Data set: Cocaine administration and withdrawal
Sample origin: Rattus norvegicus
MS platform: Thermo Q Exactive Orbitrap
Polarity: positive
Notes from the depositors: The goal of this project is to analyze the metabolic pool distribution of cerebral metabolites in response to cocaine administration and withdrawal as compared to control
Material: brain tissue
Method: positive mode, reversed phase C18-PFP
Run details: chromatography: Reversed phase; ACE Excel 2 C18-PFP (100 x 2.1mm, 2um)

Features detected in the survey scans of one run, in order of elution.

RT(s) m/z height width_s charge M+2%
359 896.9 4.0e5 2 - -
359 900.9 3.1e5 2 1 20
359 620.4 3.1e5 1 - -
359 619.5 3.1e5 2 - -
359 621.5 2.6e5 3 - -
359 896.2 2.4e5 3 - -
359 687.2 2.4e5 2 1 -
359 899.0 2.3e5 3 - -
359 603.6 2.2e5 2 1 -
359 690.1 2.2e5 2 - -
359 801.7 2.0e5 2 - -
359 686.1 1.7e5 2 - -
359 882.3 1.7e5 2 1 -
359 428.1 1.5e5 3 - -
359 878.6 1.4e5 3 - -
359 800.7 1.4e5 2 - -
360 810.1 1.1e6 3 - -
360 803.3 6.5e5 3 - -
360 503.2 4.5e5 3 1 -
360 815.5 3.9e5 3 1 -
360 505.3 3.0e5 2 1 -
360 426.3 2.7e5 3 - -
360 817.6 2.6e5 2 - -
360 900.0 2.1e5 3 - -
360 692.4 2.0e5 3 - -
360 507.3 1.9e5 3 - -
360 689.4 1.9e5 4 - -
360 427.4 1.7e5 3 - -
360 693.5 1.5e5 3 - -
360 833.8 1.3e5 2 - -
360 691.7 2.1e5 4 - -
360 455.0 1.5e5 4 - -
360 690.6 1.5e5 3 - -
361 172.9 7.0e5 3 - -
361 204.7 4.6e5 3 1 -
361 206.7 3.1e5 4 - -
361 326.7 2.3e5 2 - -
361 208.8 2.1e5 3 - -
361 174.9 4.8e5 2 1 -
361 330.8 2.7e5 2 1 -
361 328.8 2.6e5 2 - -
361 177.0 2.4e5 3 - -
361 161.0 1.3e5 3 - -
369 815.5 4.8e5 9 1 18
369 608.3 1.8e5 15 1 -
369 654.3 1.5e5 4 1 24
374 282.7 1.9e5 12 - -
374 186.9 1.7e5 12 - -
374 141.2 1.5e5 16 1 -
374 268.7 1.3e5 9 - -
377 139.1 2.9e5 6 - -
377 198.9 1.4e5 13 - -
377 145.2 4.2e5 11 - -
377 125.1 2.4e5 12 1 -
377 180.3 2.1e5 28 - -
378 181.0 3.4e5 26 - -
378 182.0 2.7e5 5 1 22
379 96.8 5.4e5 10 - -
379 195.2 2.1e5 12 - -
379 195.8 8.1e5 12 1 -
